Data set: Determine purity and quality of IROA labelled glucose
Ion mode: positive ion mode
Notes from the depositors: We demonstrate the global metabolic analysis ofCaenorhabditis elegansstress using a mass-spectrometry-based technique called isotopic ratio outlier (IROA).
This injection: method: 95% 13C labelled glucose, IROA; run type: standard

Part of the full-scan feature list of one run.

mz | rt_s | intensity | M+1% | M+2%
158.977 | 168 | 1.5e5 | - | -
104.034 | 168 | 2.0e5 | - | -
209.153 | 168 | 1.8e5 | - | -
89.034 | 168 | 1.8e5 | - | -
150.527 | 168 | 1.5e5 | - | -
236.222 | 168 | 1.5e5 | - | -
99.014 | 168 | 2.8e5 | - | -
133.064 | 168 | 2.9e5 | - | -
185.190 | 168 | 2.1e5 | - | -
136.039 | 169 | 1.7e5 | - | -
185.154 | 169 | 1.6e5 | - | -
233.153 | 169 | 1.5e5 | - | -
143.143 | 169 | 2.2e5 | - | -
90.092 | 169 | 1.7e5 | - | -
178.089 | 170 | 1.9e5 | - | -
132.517 | 170 | 1.7e5 | - | -
226.101 | 170 | 1.5e5 | - | -
638.216 | 170 | 2.3e5 | - | -
229.216 | 170 | 2.2e5 | - | -
171.085 | 170 | 2.2e5 | - | -
270.040 | 170 | 1.9e5 | - | -
199.180 | 170 | 1.8e5 | - | -
209.154 | 170 | 1.8e5 | - | -
163.097 | 170 | 1.7e5 | - | -
126.990 | 170 | 1.6e5 | - | -
146.063 | 170 | 3.1e5 | - | -
102.042 | 170 | 1.8e5 | - | -
183.081 | 170 | 1.7e5 | - | -
218.092 | 170 | 1.6e5 | - | -
178.002 | 170 | 1.6e5 | - | -
138.136 | 170 | 1.5e5 | - | -
186.185 | 170 | 1.5e5 | - | -
99.004 | 171 | 5.3e5 | - | -
141.964 | 171 | 2.3e5 | - | -
104.034 | 171 | 1.7e5 | - | -
124.039 | 171 | 1.6e5 | - | -
152.002 | 171 | 1.5e5 | - | -
133.075 | 172 | 1.7e5 | - | -
133.064 | 172 | 3.0e5 | - | -
142.009 | 172 | 1.5e5 | - | -
144.053 | 173 | 2.1e5 | - | -
105.046 | 173 | 1.8e5 | - | -
217.159 | 173 | 1.5e5 | - | -
202.116 | 173 | 1.5e5 | - | -
88.024 | 173 | 1.9e6 | - | -
71.050 | 173 | 4.2e5 | - | -
210.153 | 173 | 2.8e5 | - | -
102.055 | 173 | 1.9e5 | - | -
141.953 | 173 | 1.8e5 | - | -
217.017 | 173 | 1.7e5 | - | -
135.945 | 173 | 5.0e5 | - | -
199.206 | 173 | 1.8e5 | - | -
99.045 | 174 | 8.3e5 | - | -
133.064 | 174 | 3.0e5 | - | -
217.960 | 174 | 2.8e5 | - | -
337.153 | 174 | 2.3e5 | - | -
129.102 | 174 | 1.8e5 | - | -
117.935 | 174 | 1.8e5 | - | -
156.138 | 175 | 4.2e5 | - | -
141.964 | 175 | 2.3e5 | - | -
201.008 | 175 | 1.9e5 | - | -
163.998 | 175 | 1.7e5 | - | -
124.015 | 175 | 4.4e5 | - | -
99.014 | 175 | 3.3e5 | - | -
164.115 | 175 | 1.8e5 | - | -
159.149 | 175 | 4.1e5 | - | -
156.966 | 176 | 5.3e5 | - | -
133.064 | 176 | 3.6e5 | - | -
129.959 | 176 | 2.0e5 | - | -
169.086 | 176 | 1.7e5 | - | -
149.060 | 176 | 1.6e5 | - | -
130.067 | 176 | 2.7e5 | - | -
83.537 | 176 | 1.7e5 | - | -
141.964 | 176 | 2.4e5 | - | -
108.039 | 176 | 1.9e5 | - | -
187.964 | 176 | 1.9e5 | - | -
100.983 | 176 | 1.7e5 | - | -
158.977 | 176 | 1.7e5 | - | -
89.045 | 177 | 2.3e5 | - | -
145.086 | 177 | 1.9e5 | - | -
202.116 | 177 | 1.8e5 | - | -
290.045 | 177 | 1.7e5 | - | -
112.018 | 177 | 1.5e5 | - | -
136.039 | 177 | 1.7e5 | - | -
253.032 | 177 | 1.5e5 | - | -
205.107 | 178 | 1.5e5 | - | -
197.075 | 178 | 1.8e5 | - | -
209.154 | 178 | 1.6e5 | - | -
153.959 | 179 | 2.1e5 | - | -
193.930 | 179 | 1.9e5 | - | -
114.967 | 179 | 1.8e5 | - | -
153.058 | 179 | 1.6e5 | - | -
178.002 | 179 | 1.5e5 | - | -
105.037 | 179 | 8.5e5 | - | -
151.064 | 179 | 3.0e5 | - | -
712.235 | 179 | 2.1e5 | - | -
175.050 | 179 | 1.7e5 | - | -
190.090 | 179 | 1.5e5 | - | -
133.064 | 180 | 3.2e5 | - | -
181.108 | 180 | 2.3e5 | - | -
253.033 | 180 | 1.9e5 | - | -
87.526 | 180 | 1.7e5 | - | -
88.024 | 180 | 1.9e6 | - | -
146.982 | 180 | 1.7e5 | - | -
264.026 | 180 | 1.5e5 | - | -
246.170 | 181 | 4.0e5 | - | -
133.064 | 181 | 3.2e5 | - | -
159.138 | 181 | 2.4e5 | - | -
185.190 | 181 | 1.9e5 | - | -
104.034 | 181 | 1.8e5 | - | -
143.071 | 181 | 1.6e5 | - | -
136.073 | 181 | 1.5e5 | - | -
174.149 | 181 | 1.9e5 | - | -
124.040 | 181 | 2.1e5 | - | -
186.185 | 181 | 1.7e5 | - | -
178.982 | 182 | 1.6e5 | - | -
151.089 | 182 | 2.5e5 | - | -
163.998 | 182 | 1.9e5 | - | -
71.086 | 183 | 3.6e5 | - | -
226.101 | 183 | 1.8e5 | - | -
197.075 | 183 | 1.7e5 | - | -
123.044 | 183 | 7.3e5 | - | -
151.064 | 183 | 2.9e5 | - | -
83.050 | 183 | 1.8e5 | - | -
116.107 | 183 | 1.6e5 | - | -
126.990 | 183 | 1.5e5 | - | -
638.216 | 183 | 2.1e5 | - | -
130.050 | 183 | 2.0e5 | - | -
199.180 | 183 | 2.0e5 | - | -
301.132 | 183 | 1.7e5 | - | -
141.953 | 183 | 1.5e5 | - | -
116.967 | 184 | 6.2e5 | - | -
196.557 | 184 | 2.3e5 | - | -
87.081 | 184 | 3.6e5 | - | -
171.174 | 184 | 2.4e5 | - | -
151.119 | 184 | 1.6e5 | - | -
262.238 | 185 | 5.9e5 | - | -
133.064 | 185 | 3.5e5 | - | -
113.023 | 185 | 2.3e5 | - | -
209.153 | 185 | 1.8e5 | - | -
168.013 | 185 | 1.7e5 | - | -
83.537 | 185 | 1.5e5 | - | -
99.014 | 185 | 2.4e5 | - | -
141.964 | 185 | 2.2e5 | - | -
104.034 | 185 | 1.9e5 | - | -
205.195 | 185 | 1.9e5 | - | -
158.977 | 185 | 1.6e5 | - | -
100.040 | 185 | 3.7e5 | - | -
712.235 | 185 | 1.6e5 | - | -
89.051 | 186 | 1.9e5 | - | -
183.081 | 186 | 1.8e5 | - | -
249.185 | 186 | 1.8e5 | - | -
183.174 | 186 | 1.7e5 | - | -
88.024 | 186 | 2.0e6 | - | -
312.126 | 186 | 2.0e5 | - | -
141.983 | 186 | 1.5e5 | - | -
151.064 | 186 | 3.0e5 | - | -
223.094 | 186 | 1.7e5 | - | -
153.058 | 186 | 1.6e5 | - | -
153.002 | 186 | 1.6e5 | - | -
141.953 | 186 | 1.5e5 | - | -
133.054 | 187 | 2.4e5 | - | -
96.531 | 187 | 2.1e5 | - | -
85.102 | 187 | 3.1e5 | - | -
99.014 | 187 | 2.9e5 | - | -
157.159 | 187 | 2.1e5 | - | -
112.018 | 187 | 2.1e5 | - | -
136.039 | 187 | 1.7e5 | - | -
270.040 | 187 | 1.5e5 | - | -
105.037 | 188 | 8.4e5 | - | -
146.063 | 188 | 2.7e5 | - | -
102.042 | 188 | 1.5e5 | - | -
128.971 | 188 | 2.1e5 | - | -
193.930 | 188 | 1.7e5 | - | -
519.139 | 188 | 1.7e5 | - | -
113.986 | 188 | 1.5e5 | - | -
88.024 | 189 | 1.8e6 | - | -
117.091 | 189 | 5.4e5 | - | -
176.981 | 189 | 4.3e5 | - | -
236.939 | 189 | 2.8e5 | - | -
124.076 | 189 | 1.6e5 | - | -
187.964 | 189 | 1.5e5 | - | -
133.064 | 189 | 3.4e5 | - | -
91.025 | 189 | 1.9e5 | - | -
129.979 | 189 | 1.7e5 | - | -
299.126 | 189 | 1.5e5 | - | -
105.070 | 189 | 2.2e5 | - | -
97.008 | 189 | 2.1e5 | - | -
105.046 | 189 | 1.7e5 | - | -
151.050 | 190 | 2.2e5 | - | -
185.154 | 190 | 1.6e5 | - | -
130.066 | 190 | 2.5e5 | - | -
83.537 | 190 | 1.7e5 | - | -
87.526 | 191 | 2.0e5 | - | -
264.026 | 191 | 1.9e5 | - | -
262.165 | 191 | 1.8e5 | - | -
153.959 | 191 | 1.8e5 | - | -
102.042 | 191 | 1.6e5 | - | -
116.107 | 192 | 1.7e5 | - | -
163.097 | 192 | 1.7e5 | - | -
213.135 | 192 | 1.5e5 | - | -
129.102 | 192 | 1.5e5 | - | -
712.235 | 192 | 1.8e5 | - | -
133.064 | 192 | 2.9e5 | - | -
178.002 | 192 | 1.8e5 | - | -
124.040 | 192 | 1.7e5 | - | -
178.982 | 192 | 1.5e5 | - | -
196.154 | 192 | 1.5e5 | - | -
104.034 | 193 | 2.0e5 | - | -
140.115 | 193 | 1.7e5 | - | -
151.075 | 193 | 4.8e5 | - | -
151.064 | 193 | 3.1e5 | - | -
153.956 | 193 | 2.1e5 | - | -
138.136 | 193 | 1.7e5 | - | -
102.055 | 193 | 2.0e5 | - | -
88.024 | 194 | 1.9e6 | - | -
130.050 | 194 | 1.8e5 | - | -
120.981 | 194 | 1.7e5 | - | -
186.956 | 194 | 1.4e6 | - | -
75.036 | 194 | 1.5e5 | - | -
141.978 | 194 | 4.2e5 | - | -
133.064 | 194 | 3.2e5 | - | -
159.543 | 194 | 2.3e5 | - | -
141.964 | 194 | 2.2e5 | - | -
173.052 | 194 | 2.2e5 | - | -
89.034 | 194 | 2.1e5 | - | -
133.043 | 194 | 1.9e5 | - | -
102.049 | 194 | 1.6e5 | - | -
164.115 | 195 | 1.9e5 | - | -
116.107 | 195 | 1.6e5 | - | -
126.990 | 195 | 1.5e5 | - | -
88.024 | 195 | 2.0e6 | - | -
74.069 | 195 | 4.8e5 | - | -
100.033 | 195 | 2.9e5 | - | -
83.537 | 195 | 1.9e5 | - | -
183.174 | 195 | 1.7e5 | - | -
209.153 | 196 | 1.5e5 | - | -
166.144 | 196 | 1.0e6 | - | -
167.977 | 196 | 4.7e5 | - | -
151.064 | 196 | 3.1e5 | - | -
141.953 | 196 | 1.5e5 | - | -
151.050 | 196 | 2.6e5 | - | -
163.998 | 196 | 1.7e5 | - | -
178.089 | 196 | 1.7e5 | - | -
89.060 | 197 | 1.0e6 | - | -
143.068 | 197 | 7.8e5 | - | -
133.064 | 197 | 3.3e5 | - | -
99.014 | 197 | 2.9e5 | - | -
638.216 | 197 | 2.0e5 | - | -
81.015 | 197 | 1.9e5 | - | -
181.080 | 197 | 1.6e5 | - | -
102.049 | 197 | 1.5e5 | - | -
88.024 | 197 | 1.8e6 | - | -
121.086 | 197 | 5.3e5 | - | -
197.075 | 197 | 1.8e5 | - | -
152.003 | 197 | 1.7e5 | - | -
140.115 | 197 | 1.5e5 | - | -
253.033 | 197 | 1.5e5 | - | -
103.076 | 197 | 1.2e6 | - | -
145.086 | 197 | 1.7e5 | - | -
138.986 | 198 | 4.2e5 | - | -
143.143 | 198 | 2.0e5 | - | -
318.894 | 198 | 1.9e5 | - | -
151.089 | 198 | 1.9e5 | - | -
141.964 | 198 | 2.2e5 | - | -
299.126 | 199 | 1.6e5 | - | -
195.034 | 199 | 1.5e5 | - | -
156.102 | 199 | 1.5e5 | - | -
85.029 | 199 | 1.8e5 | - | -
186.185 | 199 | 1.6e5 | - | -
141.978 | 200 | 4.0e5 | - | -
201.008 | 200 | 1.7e5 | - | -
168.013 | 200 | 1.7e5 | - | -
113.023 | 200 | 2.1e5 | - | -
129.979 | 200 | 1.7e5 | - | -
136.039 | 200 | 1.7e5 | - | -
87.027 | 200 | 1.7e5 | - | -
151.119 | 200 | 1.6e5 | - | -
145.122 | 201 | 9.2e5 | - | -
207.135 | 201 | 3.9e5 | - | -
138.136 | 201 | 1.8e5 | - | -
519.139 | 201 | 1.7e5 | - | -
133.055 | 201 | 1.6e5 | - | -
159.966 | 201 | 2.8e5 | - | -
169.086 | 201 | 1.5e5 | - | -
88.024 | 201 | 1.9e6 | - | -
159.138 | 202 | 2.1e5 | - | -
115.112 | 202 | 4.3e5 | - | -
133.064 | 202 | 3.2e5 | - | -
163.035 | 202 | 1.7e5 | - | -
208.138 | 202 | 8.3e5 | - | -
82.023 | 202 | 2.1e5 | - | -
105.046 | 202 | 2.1e5 | - | -
230.120 | 202 | 2.1e5 | - | -
126.990 | 202 | 1.9e5 | - | -
92.523 | 202 | 3.6e5 | - | -
104.107 | 202 | 2.5e5 | - | -
181.080 | 202 | 1.8e5 | - | -
209.153 | 202 | 1.6e5 | - | -
151.064 | 203 | 2.4e5 | - | -
136.073 | 203 | 1.9e5 | - | -
83.050 | 203 | 1.8e5 | - | -
163.054 | 203 | 1.8e5 | - | -
270.040 | 203 | 1.6e5 | - | -
101.097 | 203 | 1.6e6 | - | -
171.174 | 203 | 2.0e5 | - | -
84.045 | 203 | 1.8e5 | - | -
145.086 | 203 | 1.8e5 | - | -
262.165 | 203 | 1.8e5 | - | -
105.037 | 203 | 8.7e5 | - | -
130.982 | 203 | 3.0e5 | - | -
229.216 | 203 | 2.0e5 | - | -
153.058 | 203 | 1.7e5 | - | -
88.024 | 204 | 2.0e6 | - | -
104.034 | 204 | 2.1e5 | - | -
108.039 | 204 | 1.9e5 | - | -
102.055 | 204 | 1.7e5 | - | -
114.967 | 204 | 1.6e5 | - | -
97.029 | 204 | 7.1e5 | - | -
126.998 | 204 | 3.4e5 | - | -
153.959 | 204 | 1.8e5 | - | -
133.055 | 205 | 2.2e5 | - | -
133.064 | 205 | 3.3e5 | - | -
199.206 | 205 | 2.0e5 | - | -
186.185 | 205 | 1.6e5 | - | -
164.121 | 205 | 5.3e5 | - | -
182.029 | 205 | 4.9e5 | - | -
163.117 | 205 | 2.6e5 | - | -
141.964 | 205 | 2.2e5 | - | -
197.075 | 205 | 1.9e5 | - | -
264.026 | 205 | 1.9e5 | - | -
169.159 | 205 | 1.7e5 | - | -
102.049 | 205 | 1.6e5 | - | -
100.040 | 206 | 3.7e5 | - | -
75.036 | 206 | 2.0e5 | - | -
164.115 | 206 | 1.8e5 | - | -
129.979 | 206 | 1.5e5 | - | -
151.063 | 206 | 2.7e5 | - | -
151.089 | 206 | 2.1e5 | - | -
89.051 | 206 | 2.1e5 | - | -
183.174 | 206 | 1.8e5 | - | -
120.533 | 206 | 1.7e5 | - | -
178.089 | 206 | 1.7e5 | - | -
81.015 | 206 | 1.6e5 | - | -
196.557 | 206 | 1.5e5 | - | -
163.097 | 207 | 1.9e5 | - | -
117.935 | 207 | 1.7e5 | - | -
201.008 | 207 | 1.7e5 | - | -
201.998 | 207 | 1.6e5 | - | -
173.052 | 207 | 1.6e5 | - | -
169.086 | 207 | 1.6e5 | - | -
185.989 | 207 | 2.1e5 | - | -
202.116 | 207 | 1.8e5 | - | -
712.235 | 208 | 2.0e5 | - | -
209.154 | 208 | 1.8e5 | - | -
89.034 | 208 | 1.8e5 | - | -
168.013 | 208 | 1.6e5 | - | -
175.050 | 208 | 1.9e5 | - | -
140.982 | 209 | 3.5e5 | - | -
249.185 | 209 | 1.6e5 | - | -
201.008 | 209 | 1.7e5 | - | -
146.982 | 209 | 1.8e5 | - | -
177.055 | 209 | 1.7e5 | - | -
143.143 | 210 | 2.0e5 | - | -
151.546 | 210 | 2.0e5 | - | -
97.102 | 210 | 2.1e5 | - | -
105.070 | 210 | 2.0e5 | - | -
184.100 | 210 | 1.6e5 | - | -
299.126 | 210 | 1.6e5 | - | -
133.064 | 210 | 3.8e5 | - | -
102.049 | 210 | 1.8e5 | - | -
146.063 | 211 | 3.0e5 | - | -
153.959 | 211 | 1.7e5 | - | -
262.165 | 211 | 1.6e5 | - | -
205.195 | 211 | 1.6e5 | - | -
156.102 | 211 | 1.6e5 | - | -
88.024 | 211 | 1.8e6 | - | -
105.037 | 211 | 8.5e5 | - | -
133.043 | 211 | 1.8e5 | - | -
226.101 | 211 | 1.8e5 | - | -
185.190 | 212 | 2.1e5 | - | -
519.139 | 212 | 1.7e5 | - | -
133.064 | 212 | 2.9e5 | - | -
148.019 | 212 | 5.3e5 | - | -
108.039 | 212 | 1.7e5 | - | -
151.064 | 213 | 3.1e5 | - | -
638.216 | 213 | 1.8e5 | - | -
152.528 | 213 | 1.6e5 | - | -
143.071 | 213 | 1.5e5 | - | -
318.894 | 213 | 1.7e5 | - | -
88.024 | 213 | 1.6e6 | - | -
104.034 | 213 | 1.8e5 | - | -
83.536 | 213 | 1.7e5 | - | -
87.027 | 213 | 1.6e5 | - | -
289.016 | 213 | 1.5e5 | - | -
94.066 | 214 | 1.8e5 | - | -
129.979 | 214 | 1.7e5 | - | -
201.998 | 214 | 1.7e5 | - | -
196.557 | 214 | 1.6e5 | - | -
136.038 | 214 | 1.5e5 | - | -
